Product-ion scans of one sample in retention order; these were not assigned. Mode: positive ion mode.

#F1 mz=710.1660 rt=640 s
707.1462 (50), 695.4534 (49), 679.4626 (71), 637.4128 (47), 621.4192 (69), 563.3783 (73), 505.3350 (65), 504.3291 (48), 475.3077 (58), 467.3114 (49), 463.2899 (44), 447.2944 (87), 446.2870 (62), 417.2664 (54), 405.2485 (54), 389.2505 (62), 233.1778 (47), 175.1367 (74), 157.1263 (50), 117.0951 (100), 115.0798 (44), 99.0855 (47)

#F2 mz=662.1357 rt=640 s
621.4191 (98), 607.4042 (75), 563.3763 (81), 549.3615 (60), 518.3441 (49), 505.3351 (95), 496.3317 (46), 491.3197 (75), 489.3226 (61), 467.3113 (46), 460.3017 (59), 447.2937 (100), 438.2915 (55), 433.2788 (75), 431.2801 (67), 409.2682 (55), 402.2594 (66), 389.2525 (82), 380.2475 (50), 375.2364 (62), 175.1367 (66), 117.0954 (74)

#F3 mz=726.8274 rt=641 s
726.8284 (100), 681.4432 (5), 679.4600 (8), 621.4190 (7), 584.3842 (4), 563.3770 (6), 526.3412 (6), 505.3353 (7), 497.3225 (7), 496.3321 (5), 468.8029 (4), 468.3020 (8), 467.3092 (5), 447.2936 (8), 439.2807 (7), 438.2883 (4), 410.2615 (5), 409.2702 (5), 389.2520 (6), 381.2390 (4), 175.1368 (6), 117.0956 (8)

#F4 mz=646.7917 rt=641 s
622.4218 (26), 621.4186 (87), 564.3813 (26), 563.3773 (84), 525.3526 (26), 506.3395 (23), 505.3358 (84), 496.3312 (36), 467.3112 (52), 448.2979 (24), 447.2940 (100), 438.7924 (29), 438.2898 (59), 409.7701 (27), 409.2680 (51), 389.2521 (75), 380.2474 (37), 371.2436 (25), 331.2111 (29), 313.2006 (27), 175.1363 (33), 117.0953 (53)

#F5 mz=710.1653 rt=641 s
695.4553 (56), 679.4600 (71), 637.4142 (47), 621.4189 (71), 579.3743 (41), 563.3754 (70), 521.3305 (46), 505.3344 (67), 504.3291 (47), 475.3076 (60), 467.3099 (48), 463.2899 (51), 447.2936 (88), 446.2867 (58), 438.2905 (44), 417.2659 (50), 405.2463 (49), 389.2521 (60), 175.1363 (69), 157.1260 (54), 117.0952 (100), 99.0847 (44)

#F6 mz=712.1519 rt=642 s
712.1531 (100), 695.4570 (4), 679.4592 (6), 621.4193 (6), 563.3753 (6), 533.3489 (5), 505.3348 (6), 504.3282 (5), 475.3071 (7), 467.3090 (4), 463.2884 (4), 447.2936 (8), 446.2879 (6), 438.2896 (5), 417.2654 (6), 409.2692 (4), 405.2477 (4), 389.2516 (6), 388.2453 (4), 175.1365 (4), 117.0949 (6), 99.0851 (4)

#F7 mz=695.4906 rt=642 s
692.4712 (82), 692.1373 (49), 679.4626 (78), 651.4280 (57), 621.4188 (63), 593.3885 (52), 563.3754 (65), 505.3354 (82), 482.3142 (60), 477.3042 (67), 453.2960 (66), 447.2934 (84), 438.2894 (48), 424.2739 (74), 419.2621 (76), 409.2669 (48), 395.2522 (51), 389.2524 (58), 233.1775 (57), 175.1363 (85), 157.1261 (52), 117.0955 (100)

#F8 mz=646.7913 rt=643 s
622.4220 (31), 621.4171 (89), 563.3762 (79), 525.3513 (29), 505.3345 (87), 496.3311 (41), 467.8120 (27), 467.3098 (52), 448.2966 (24), 447.2938 (100), 438.7913 (34), 438.2891 (58), 409.7711 (26), 409.2689 (53), 389.2520 (75), 380.2477 (41), 351.2272 (24), 331.2103 (25), 313.2000 (27), 186.1268 (23), 175.1361 (36), 117.0951 (50)

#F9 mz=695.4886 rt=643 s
679.4598 (85), 651.4301 (68), 621.4165 (75), 593.3888 (54), 563.3762 (68), 535.3457 (52), 511.3347 (45), 505.3344 (81), 482.3155 (63), 477.3034 (62), 467.3104 (50), 453.2943 (52), 447.2935 (82), 438.2883 (48), 424.2736 (60), 419.2624 (65), 395.2537 (46), 389.2522 (59), 233.1780 (50), 175.1358 (71), 157.1257 (45), 117.0956 (100)

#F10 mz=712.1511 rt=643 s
712.1517 (100), 695.4543 (5), 679.4594 (6), 637.4118 (4), 621.4179 (6), 563.3756 (6), 533.3486 (4), 505.3352 (7), 504.3280 (5), 475.3069 (7), 467.3105 (5), 447.2934 (8), 446.2862 (6), 438.2882 (6), 417.2663 (6), 409.2686 (5), 405.2468 (5), 389.2511 (6), 388.2463 (5), 380.2473 (4), 175.1367 (4), 117.0953 (7)

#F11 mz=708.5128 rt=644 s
706.8084 (62), 706.4709 (72), 706.1367 (67), 695.4532 (66), 679.4604 (87), 637.4139 (56), 621.4193 (85), 563.3762 (77), 533.3494 (58), 505.3337 (79), 504.3281 (80), 475.3070 (69), 447.2918 (98), 446.2869 (67), 438.2899 (60), 417.2652 (66), 409.2682 (71), 405.2469 (59), 389.2514 (76), 388.2441 (61), 175.1358 (95), 117.0955 (100)

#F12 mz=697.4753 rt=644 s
697.4760 (100), 679.4603 (8), 651.4279 (5), 621.4178 (6), 563.3777 (6), 511.3354 (6), 505.3346 (8), 482.3163 (7), 477.3048 (5), 467.3091 (6), 453.2935 (7), 447.2936 (9), 438.2887 (6), 424.2734 (8), 419.2620 (6), 409.2683 (5), 395.2523 (5), 389.2533 (7), 380.2474 (5), 361.2209 (5), 175.1366 (5), 117.0955 (7)

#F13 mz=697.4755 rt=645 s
697.4762 (100), 679.4599 (8), 651.4299 (6), 621.4172 (6), 593.3871 (5), 563.3766 (6), 511.3377 (6), 505.3366 (7), 482.3164 (7), 477.3034 (5), 467.3109 (6), 453.2954 (8), 447.2936 (8), 438.2880 (7), 424.2723 (8), 419.2618 (5), 409.2683 (6), 395.2524 (6), 389.2517 (6), 380.2482 (5), 361.2211 (5), 117.0953 (8)

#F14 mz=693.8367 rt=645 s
679.4610 (74), 651.4274 (59), 621.4194 (68), 593.3866 (54), 563.3774 (75), 511.3356 (50), 505.3345 (83), 496.3302 (50), 482.3149 (75), 477.3032 (71), 467.3092 (54), 453.2946 (74), 447.2942 (100), 438.2900 (50), 424.2742 (77), 419.2632 (72), 409.2684 (72), 395.2526 (54), 389.2521 (72), 361.2213 (52), 175.1362 (70), 117.0952 (90)

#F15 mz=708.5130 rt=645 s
706.8083 (77), 706.4730 (96), 706.1391 (79), 695.4557 (59), 679.4591 (77), 637.4141 (61), 621.4185 (82), 563.3753 (76), 505.3345 (72), 504.3277 (67), 475.3083 (66), 467.3087 (55), 463.2885 (54), 447.2915 (100), 446.2874 (72), 438.2900 (60), 417.2678 (58), 409.2686 (58), 405.2473 (56), 389.2517 (70), 175.1366 (78), 117.0954 (96)

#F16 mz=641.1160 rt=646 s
621.4177 (70), 563.3771 (74), 525.3517 (29), 505.3352 (97), 496.3294 (34), 467.3098 (37), 448.2972 (24), 447.2936 (100), 438.2883 (55), 409.2702 (47), 389.2520 (76), 380.2473 (43), 371.2433 (22), 351.2275 (28), 331.2101 (24), 313.2009 (26), 233.1769 (32), 175.1360 (49), 157.1260 (28), 117.0954 (69), 115.0795 (22), 99.0849 (23)

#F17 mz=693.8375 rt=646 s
679.4597 (86), 651.4274 (66), 621.4167 (78), 593.3873 (55), 563.3752 (75), 535.3445 (51), 511.3364 (54), 505.3335 (91), 482.3138 (79), 477.3017 (69), 467.3096 (65), 453.2935 (84), 447.2934 (100), 438.2910 (67), 424.2729 (74), 419.2625 (73), 409.2680 (74), 395.2516 (55), 389.2523 (81), 380.2471 (50), 175.1360 (73), 117.0951 (98)

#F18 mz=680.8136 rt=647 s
678.9467 (56), 678.7008 (77), 678.4541 (64), 677.9572 (78), 677.7966 (72), 677.7084 (100), 677.4565 (95), 665.4444 (59), 621.4184 (65), 607.4000 (54), 563.3757 (57), 518.3424 (52), 505.3358 (68), 491.3182 (62), 489.3225 (53), 447.2922 (88), 433.2786 (76), 431.2794 (68), 409.2677 (55), 389.2509 (72), 175.1368 (85), 117.0951 (91)

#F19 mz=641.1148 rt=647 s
621.4174 (63), 563.3758 (71), 525.3531 (19), 506.3395 (21), 505.3337 (87), 496.3319 (28), 467.8121 (22), 467.3112 (35), 447.2928 (100), 438.2884 (45), 409.2684 (45), 389.2517 (79), 380.2467 (37), 351.2262 (20), 331.2107 (21), 313.2019 (20), 233.1774 (29), 175.1362 (45), 157.1251 (24), 117.0952 (72), 108.0910 (20), 99.0856 (24)

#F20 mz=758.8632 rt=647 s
756.1758 (40), 755.8450 (69), 755.5049 (72), 755.1725 (57), 737.4993 (46), 679.4580 (42), 621.4183 (37), 563.3741 (33), 519.3326 (46), 505.3348 (48), 467.3098 (36), 447.2910 (51), 432.2725 (34), 403.2496 (34), 389.2527 (39), 233.1772 (53), 186.1284 (33), 175.1356 (88), 157.1259 (53), 117.0952 (100), 115.0795 (48), 99.0850 (47)

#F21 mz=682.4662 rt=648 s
682.4660 (100), 679.4590 (8), 665.4429 (5), 621.4175 (5), 563.3773 (5), 518.3428 (4), 505.3336 (5), 491.3190 (4), 489.3224 (5), 467.3094 (5), 460.3011 (5), 447.2928 (6), 438.2888 (4), 433.2785 (5), 431.2801 (5), 409.2689 (4), 402.2604 (5), 389.2525 (6), 380.2475 (4), 375.2372 (4), 175.1364 (4), 117.0949 (6)

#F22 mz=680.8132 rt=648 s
678.6976 (54), 677.9567 (59), 677.7111 (78), 677.4571 (58), 665.4435 (73), 621.4156 (63), 607.4009 (60), 563.3755 (63), 549.3607 (60), 505.3344 (82), 491.3190 (70), 489.3228 (58), 460.3021 (62), 447.2933 (100), 438.2883 (61), 433.2780 (78), 431.2821 (61), 409.2683 (56), 402.2600 (52), 389.2521 (75), 175.1367 (76), 117.0953 (85)

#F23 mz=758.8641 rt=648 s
755.8420 (39), 755.5072 (70), 755.1680 (38), 737.5013 (47), 725.4683 (31), 679.4590 (39), 667.4254 (40), 621.4214 (31), 563.3784 (45), 519.3327 (37), 505.3339 (51), 461.2939 (54), 447.2937 (43), 389.2505 (35), 233.1776 (54), 175.1366 (80), 157.1257 (49), 133.0896 (42), 117.0954 (100), 115.0789 (38), 99.0848 (39), 87.0493 (31)

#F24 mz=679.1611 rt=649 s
677.4564 (86), 665.4425 (77), 621.4187 (90), 607.4018 (64), 563.3766 (70), 549.3613 (67), 505.3347 (89), 491.3199 (72), 489.3204 (72), 467.3106 (63), 460.3027 (79), 447.2939 (100), 438.2890 (76), 433.2762 (86), 431.2807 (71), 409.2689 (73), 402.2597 (67), 389.2511 (81), 380.2474 (62), 375.2362 (67), 175.1358 (67), 117.0952 (92)

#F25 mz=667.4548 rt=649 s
667.4550 (100), 648.7795 (8), 648.4457 (10), 648.1093 (10), 621.4189 (11), 563.3750 (9), 525.3531 (5), 505.3353 (11), 496.3307 (8), 467.8130 (5), 467.3111 (11), 447.2930 (13), 438.7906 (5), 438.2894 (10), 409.2685 (10), 389.2518 (11), 380.2484 (7), 371.2432 (5), 313.2003 (5), 186.1275 (5), 175.1361 (6), 117.0960 (8)

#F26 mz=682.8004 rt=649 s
682.8015 (100), 679.4584 (9), 665.4451 (8), 621.4189 (7), 607.4036 (6), 563.3751 (6), 549.3624 (5), 518.3457 (5), 505.3341 (8), 491.3205 (6), 489.3224 (8), 467.3102 (6), 460.3031 (7), 447.2943 (9), 438.2898 (7), 433.2787 (7), 431.2821 (9), 409.2685 (7), 402.2615 (7), 389.2535 (7), 375.2364 (6), 117.0952 (8)

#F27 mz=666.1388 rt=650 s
663.7880 (31), 663.4529 (66), 663.1194 (100), 662.7850 (56), 648.1109 (23), 622.4217 (22), 621.4185 (56), 563.3770 (45), 525.3535 (30), 506.3405 (22), 505.3357 (57), 496.3319 (33), 467.3106 (45), 447.2934 (65), 438.2899 (47), 409.2698 (48), 389.2521 (48), 380.2482 (28), 233.1778 (25), 175.1365 (35), 117.0953 (50), 115.0798 (25)

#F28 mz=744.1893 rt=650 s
741.1679 (71), 740.8334 (72), 740.4911 (55), 739.4835 (45), 737.5031 (51), 681.4433 (41), 679.4594 (52), 621.4180 (46), 563.3750 (53), 505.3361 (41), 497.3230 (44), 468.3021 (56), 467.3090 (38), 447.2932 (58), 439.2798 (53), 389.2506 (42), 233.1778 (59), 175.1363 (85), 157.1259 (47), 117.0955 (100), 115.0792 (38), 99.0850 (44)

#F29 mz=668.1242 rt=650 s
668.1262 (100), 666.4510 (8), 648.4426 (6), 621.4197 (13), 563.3777 (12), 525.3528 (8), 505.3343 (14), 496.8341 (6), 496.3308 (9), 467.8122 (8), 467.3090 (13), 447.2937 (19), 438.7924 (8), 438.2902 (15), 409.7697 (7), 409.2685 (13), 389.2520 (11), 380.2486 (12), 351.2267 (7), 313.2009 (6), 175.1366 (6), 117.0948 (11)

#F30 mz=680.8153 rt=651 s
665.4450 (60), 621.4182 (69), 607.4034 (55), 563.3783 (71), 549.3610 (52), 518.3452 (38), 505.3358 (79), 491.3200 (59), 489.3233 (48), 467.3095 (50), 460.3029 (51), 447.2938 (95), 438.2898 (55), 433.2788 (66), 431.2825 (58), 409.2679 (46), 402.2611 (47), 389.2516 (62), 375.2374 (48), 373.2404 (37), 175.1365 (56), 117.0952 (100)

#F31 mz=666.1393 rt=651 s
663.4548 (29), 663.1202 (41), 662.7873 (26), 621.4199 (80), 563.3762 (74), 525.3530 (34), 505.3353 (87), 496.8352 (24), 496.3332 (48), 467.8115 (27), 467.3116 (57), 447.2948 (100), 438.7903 (26), 438.2905 (57), 409.7715 (25), 409.2684 (56), 389.2530 (72), 380.2482 (44), 233.1779 (27), 186.1273 (26), 175.1368 (49), 117.0953 (52)

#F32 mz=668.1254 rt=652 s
668.1259 (100), 666.4494 (6), 622.4213 (5), 621.4190 (13), 563.3777 (13), 525.3529 (7), 505.3354 (13), 496.3313 (11), 467.8131 (7), 467.3110 (12), 447.2938 (16), 438.7930 (7), 438.2889 (13), 409.7715 (6), 409.2695 (12), 389.2530 (13), 380.2487 (10), 351.2272 (5), 313.2010 (5), 186.1283 (6), 175.1364 (6), 117.0955 (9)

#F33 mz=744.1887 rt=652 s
741.1669 (41), 740.8305 (38), 740.4913 (50), 739.4795 (46), 737.5022 (48), 679.4583 (56), 621.4172 (61), 563.3757 (53), 555.3635 (39), 505.3339 (52), 497.3209 (47), 468.3014 (60), 467.3079 (37), 447.2940 (70), 439.2808 (51), 438.2891 (42), 409.2681 (38), 389.2518 (39), 233.1774 (50), 175.1360 (75), 157.1259 (55), 117.0953 (100)

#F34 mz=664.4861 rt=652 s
662.7869 (29), 621.4200 (72), 563.3763 (75), 525.3527 (38), 505.3354 (75), 496.8333 (29), 496.3317 (50), 467.8134 (31), 467.3105 (57), 447.2939 (100), 438.7900 (31), 438.2907 (57), 409.7705 (27), 409.2687 (65), 389.2525 (74), 380.2484 (49), 351.2264 (33), 313.2016 (30), 186.1275 (26), 175.1364 (36), 157.1082 (26), 117.0954 (49)

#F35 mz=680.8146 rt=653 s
665.4450 (75), 621.4178 (76), 607.4034 (68), 563.3785 (76), 549.3616 (58), 505.3341 (91), 491.3178 (68), 489.3225 (56), 467.3090 (55), 460.3032 (68), 447.2937 (100), 438.2899 (53), 433.2784 (76), 431.2811 (65), 409.2688 (63), 402.2607 (50), 389.2531 (67), 375.2370 (57), 373.2386 (39), 175.1364 (55), 117.0954 (93), 115.0794 (37)

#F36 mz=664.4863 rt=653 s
621.4190 (77), 563.3771 (74), 525.3504 (42), 506.3380 (24), 505.3347 (81), 496.8320 (26), 496.3320 (54), 467.8120 (31), 467.3099 (66), 448.2987 (24), 447.2937 (100), 438.7905 (31), 438.2897 (68), 409.7709 (29), 409.2692 (69), 389.2527 (72), 380.2478 (52), 371.2422 (27), 313.2007 (26), 233.1775 (27), 175.1361 (39), 117.0953 (49)

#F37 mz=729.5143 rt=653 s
726.4919 (49), 726.1572 (62), 695.4562 (43), 679.4601 (60), 621.4196 (60), 563.3777 (59), 505.3344 (68), 504.3272 (45), 475.3069 (51), 463.2874 (48), 447.2936 (66), 446.2890 (56), 438.2893 (44), 417.2650 (55), 405.2458 (45), 389.2521 (60), 380.2491 (39), 175.1363 (87), 157.1254 (58), 117.0954 (100), 115.0797 (39), 99.0856 (44)

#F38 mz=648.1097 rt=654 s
648.1091 (100), 646.4324 (6), 646.1785 (8), 645.9331 (11), 645.6786 (21), 645.4285 (13), 621.4195 (9), 563.3767 (11), 525.3555 (5), 505.3336 (12), 467.8140 (4), 467.3091 (5), 447.2947 (12), 438.2872 (6), 409.2684 (8), 389.2521 (8), 380.2483 (8), 351.2301 (4), 331.2115 (6), 313.2003 (6), 175.1369 (6), 117.0946 (7)

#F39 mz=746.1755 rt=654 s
746.1752 (100), 739.4821 (5), 737.5018 (7), 679.4584 (7), 621.4175 (7), 563.3771 (6), 555.3657 (6), 526.3405 (6), 505.3349 (6), 497.3215 (7), 468.3000 (8), 467.3098 (6), 447.2946 (7), 439.2808 (7), 438.2890 (7), 410.2571 (6), 409.2662 (6), 389.2513 (5), 381.2392 (5), 380.2484 (5), 175.1363 (6), 117.0955 (8)

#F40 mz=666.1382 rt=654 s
622.4210 (31), 621.4188 (90), 563.3759 (90), 525.3508 (38), 505.3344 (93), 496.8329 (27), 496.3314 (47), 467.8101 (31), 467.3094 (61), 448.2971 (26), 447.2928 (100), 438.7910 (29), 438.2893 (70), 409.7698 (26), 409.2677 (66), 389.2520 (80), 380.2472 (43), 371.2420 (27), 313.2010 (30), 233.1773 (27), 175.1361 (42), 117.0950 (66)

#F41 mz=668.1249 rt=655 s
668.1246 (100), 622.4211 (4), 621.4173 (11), 563.3760 (10), 525.3512 (6), 505.3347 (11), 496.8332 (4), 496.3306 (9), 467.8116 (5), 467.3097 (10), 447.2929 (12), 438.7906 (7), 438.2894 (12), 409.7695 (5), 409.2683 (10), 389.2521 (10), 380.2481 (7), 351.2275 (4), 313.2001 (4), 186.1271 (4), 175.1364 (5), 117.0952 (6)

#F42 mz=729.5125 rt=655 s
695.4565 (45), 679.4567 (66), 637.4135 (44), 621.4164 (51), 563.3767 (61), 533.3519 (41), 505.3350 (71), 504.3276 (55), 475.3066 (60), 463.2849 (50), 447.2915 (80), 446.2854 (59), 438.2894 (55), 417.2662 (56), 409.2675 (55), 405.2475 (46), 389.2524 (57), 388.2458 (41), 175.1359 (92), 157.1246 (55), 117.0951 (100), 99.0857 (40)

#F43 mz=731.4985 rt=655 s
731.4991 (100), 695.4570 (4), 679.4603 (6), 621.4170 (5), 563.3741 (5), 533.3487 (5), 505.3347 (6), 504.3272 (6), 475.3055 (7), 467.3108 (5), 447.2919 (7), 446.2863 (7), 438.2888 (6), 417.2653 (6), 409.2673 (5), 405.2463 (5), 389.2506 (5), 388.2443 (4), 380.2469 (4), 175.1365 (5), 157.1259 (4), 117.0953 (7)

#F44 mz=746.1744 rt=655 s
746.1744 (100), 739.4810 (6), 737.4999 (6), 679.4581 (6), 621.4213 (5), 563.3770 (6), 555.3618 (4), 526.3411 (5), 505.3344 (7), 497.3215 (8), 496.3301 (4), 468.3008 (7), 467.3077 (5), 447.2917 (7), 439.2792 (8), 438.2870 (6), 410.2598 (5), 409.2664 (6), 389.2524 (6), 381.2401 (5), 175.1356 (5), 117.0950 (7)

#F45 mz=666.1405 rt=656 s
622.4227 (30), 621.4205 (85), 563.3786 (77), 554.3734 (27), 525.3539 (34), 505.3361 (88), 496.8345 (29), 496.3327 (49), 467.8138 (26), 467.3108 (64), 447.2948 (100), 438.7931 (29), 438.2910 (57), 409.7718 (25), 409.2698 (57), 389.2538 (70), 380.2494 (42), 331.2125 (28), 313.2018 (25), 186.1279 (25), 175.1368 (39), 117.0957 (53)

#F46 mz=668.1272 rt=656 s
668.1274 (100), 622.4244 (4), 621.4202 (10), 563.3781 (9), 554.3759 (4), 525.3535 (6), 505.3368 (11), 496.8360 (4), 496.3325 (8), 467.8142 (5), 467.3116 (10), 447.2947 (12), 438.7924 (5), 438.2908 (12), 409.7715 (5), 409.2702 (10), 389.2531 (10), 380.2489 (7), 351.2274 (4), 313.2017 (4), 175.1368 (4), 117.0956 (7)

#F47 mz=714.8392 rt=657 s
709.4713 (67), 679.4631 (73), 667.7923 (53), 651.4314 (65), 621.4177 (64), 593.3875 (60), 563.3787 (70), 511.3383 (59), 505.3365 (73), 482.3172 (57), 477.3049 (54), 467.3121 (57), 453.2956 (61), 447.2946 (94), 438.2888 (50), 424.2753 (59), 419.2643 (73), 395.2536 (55), 389.2524 (58), 175.1367 (76), 157.1262 (54), 117.0957 (100)

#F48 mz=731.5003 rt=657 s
731.5020 (100), 679.4634 (6), 621.4181 (5), 563.3776 (6), 533.3508 (5), 505.3367 (7), 504.3297 (6), 496.3326 (4), 475.3091 (7), 467.3140 (5), 463.2885 (4), 447.2949 (7), 446.2874 (7), 438.2910 (6), 417.2654 (6), 409.2691 (5), 405.2493 (4), 389.2534 (5), 388.2472 (5), 380.2495 (4), 175.1367 (4), 117.0957 (7)

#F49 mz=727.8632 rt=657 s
725.8251 (65), 725.4908 (81), 695.4591 (69), 679.4626 (81), 621.4196 (84), 563.3785 (81), 533.3514 (65), 505.3355 (99), 504.3297 (81), 475.3085 (94), 467.3098 (60), 463.2896 (60), 447.2934 (100), 446.2880 (90), 438.2901 (74), 417.2680 (71), 409.2710 (84), 389.2537 (88), 388.2469 (60), 233.1787 (58), 175.1369 (91), 117.0954 (99)

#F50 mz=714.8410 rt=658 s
709.4730 (68), 679.4649 (74), 667.4586 (48), 651.4326 (54), 621.4206 (63), 593.3895 (53), 563.3795 (63), 511.3410 (57), 505.3386 (66), 482.3182 (67), 477.3063 (50), 467.3127 (61), 453.2946 (61), 447.2950 (80), 438.2932 (52), 424.2760 (62), 419.2644 (61), 409.2715 (49), 395.2556 (57), 389.2549 (57), 175.1379 (84), 117.0955 (100)

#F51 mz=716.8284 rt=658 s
716.8272 (100), 709.4752 (7), 679.4642 (7), 651.4342 (5), 621.4197 (6), 563.3792 (5), 540.3599 (5), 511.3386 (6), 505.3374 (6), 482.3186 (8), 477.3064 (5), 467.3138 (5), 453.2968 (6), 447.2973 (7), 438.2913 (8), 424.2756 (8), 419.2648 (6), 409.2715 (6), 395.2554 (6), 389.2539 (5), 380.2506 (5), 117.0956 (5)

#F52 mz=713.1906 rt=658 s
709.4741 (76), 679.4648 (85), 651.4310 (62), 621.4215 (75), 563.3807 (78), 535.3494 (60), 511.3404 (71), 505.3363 (84), 482.3176 (91), 477.3066 (57), 467.3114 (85), 453.2963 (75), 447.2965 (87), 438.2911 (78), 424.2760 (92), 419.2658 (75), 409.2720 (87), 395.2553 (57), 389.2548 (83), 175.1373 (67), 157.1266 (58), 117.0962 (100)

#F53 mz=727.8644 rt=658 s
725.8265 (69), 725.4915 (80), 679.4628 (75), 621.4207 (62), 563.3801 (78), 533.3503 (58), 505.3351 (94), 504.3286 (75), 496.3349 (58), 475.3109 (70), 467.3120 (72), 463.2914 (52), 447.2946 (79), 446.2883 (75), 438.2913 (71), 417.2669 (64), 409.2708 (58), 405.2493 (52), 389.2534 (77), 388.2476 (52), 175.1379 (79), 117.0960 (100)

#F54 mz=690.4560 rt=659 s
688.7181 (4), 688.4739 (7), 688.2277 (4), 688.1417 (4), 687.9783 (3), 687.8113 (9), 687.4764 (20), 687.1414 (21), 686.8088 (16), 671.4494 (3), 671.1973 (4), 670.9534 (3), 669.1334 (5), 668.7970 (12), 668.4640 (36), 668.1296 (71), 667.7941 (100), 667.4592 (85), 563.3801 (3), 226.9547 (3), 175.1371 (3), 117.0950 (4)

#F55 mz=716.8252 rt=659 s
716.8257 (100), 709.4703 (5), 679.4610 (6), 651.4295 (4), 621.4195 (5), 563.3776 (5), 540.3568 (4), 511.3372 (6), 505.3367 (6), 496.3338 (5), 482.3168 (7), 477.3047 (5), 467.3129 (6), 453.2964 (8), 447.2946 (6), 438.2892 (7), 424.2750 (7), 419.2634 (5), 409.2710 (5), 395.2544 (6), 389.2528 (6), 117.0958 (6)

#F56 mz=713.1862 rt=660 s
709.4705 (82), 679.4635 (77), 651.4296 (59), 621.4188 (72), 593.3917 (59), 563.3787 (69), 511.3381 (60), 505.3346 (74), 482.3172 (87), 477.3045 (52), 467.3117 (63), 453.2962 (90), 447.2956 (89), 438.2903 (71), 424.2746 (89), 419.2627 (67), 409.2701 (67), 395.2538 (69), 389.2540 (67), 380.2490 (55), 175.1369 (79), 117.0953 (100)

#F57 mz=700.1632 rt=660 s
697.8129 (31), 697.4791 (61), 697.1418 (100), 696.8094 (54), 682.4639 (31), 682.1345 (27), 679.4634 (42), 665.4498 (35), 621.4191 (36), 607.4037 (30), 563.3751 (41), 505.3362 (42), 491.3217 (32), 489.3209 (26), 460.3027 (38), 447.2959 (44), 438.2897 (33), 433.2790 (34), 402.2624 (36), 389.2525 (38), 175.1361 (37), 117.0953 (58)

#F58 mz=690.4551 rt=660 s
688.7192 (5), 688.4742 (9), 688.2192 (8), 688.1415 (8), 687.9761 (3), 687.8073 (16), 687.4738 (42), 687.1398 (52), 686.8042 (34), 671.4498 (5), 671.1923 (3), 670.9518 (3), 669.1400 (4), 668.7987 (12), 668.4623 (32), 668.1262 (59), 667.7919 (100), 667.4589 (90), 496.3327 (3), 447.2919 (3), 175.1371 (3), 117.0949 (5)

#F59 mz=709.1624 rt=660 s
679.4598 (44), 667.4576 (34), 651.4318 (31), 621.4208 (42), 593.3877 (47), 563.3765 (54), 505.3364 (61), 482.3143 (35), 477.3046 (45), 453.2957 (32), 447.2942 (56), 438.2916 (31), 424.2759 (42), 419.2632 (45), 409.2680 (45), 389.2559 (38), 233.1785 (45), 175.1371 (78), 157.1266 (40), 117.0954 (100), 115.0802 (41), 99.0862 (32)

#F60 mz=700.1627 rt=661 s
697.4798 (46), 697.1442 (68), 696.8101 (52), 679.4615 (72), 665.4443 (59), 621.4187 (61), 607.4011 (57), 563.3759 (65), 549.3635 (56), 518.3454 (45), 505.3341 (70), 491.3181 (50), 467.3100 (65), 460.3002 (60), 447.2930 (71), 433.2777 (65), 431.2822 (54), 409.2714 (51), 389.2516 (63), 375.2365 (52), 175.1367 (69), 117.0954 (100)

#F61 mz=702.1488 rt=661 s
702.1480 (100), 679.4611 (7), 665.4442 (5), 621.4174 (7), 563.3770 (7), 505.3353 (9), 491.3197 (6), 489.3217 (7), 467.3111 (8), 460.3034 (8), 447.2930 (8), 438.2908 (7), 433.2770 (7), 431.2823 (9), 409.2695 (8), 402.2605 (7), 389.2543 (6), 380.2488 (6), 375.2369 (5), 186.1282 (6), 175.1360 (6), 117.0950 (7)

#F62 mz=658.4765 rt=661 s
656.4453 (31), 656.1960 (58), 655.9438 (84), 655.6955 (100), 655.4446 (72), 621.4169 (47), 563.3774 (56), 525.3503 (26), 505.3339 (57), 496.3325 (41), 467.3107 (43), 447.2937 (82), 438.2875 (59), 409.2686 (68), 389.2505 (51), 380.7491 (26), 380.2464 (34), 313.2008 (25), 233.1778 (29), 175.1365 (47), 157.1261 (30), 117.0953 (75)

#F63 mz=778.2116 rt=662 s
775.5226 (29), 775.1860 (45), 774.8558 (74), 774.5237 (43), 737.5007 (45), 679.4590 (32), 667.4279 (30), 621.4188 (30), 563.3753 (34), 519.3354 (32), 505.3388 (42), 496.3315 (29), 461.2940 (39), 447.2941 (46), 432.2708 (31), 233.1775 (50), 175.1373 (59), 157.1268 (62), 117.0954 (100), 115.0800 (38), 99.0850 (36), 87.0480 (29)

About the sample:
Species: Mus musculus
Instrument: impact
Health: Chagas disease (infected)
Material: feces
Time: day 64 post-infection
Method: LC-MS C18 positive ESI, maXis Impact
Infection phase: post
Latitude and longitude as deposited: 32.84 N, 117.26 W
Treatment: Trypanosoma cruzi infection (CL+Luc)
Extract: 50% methanol
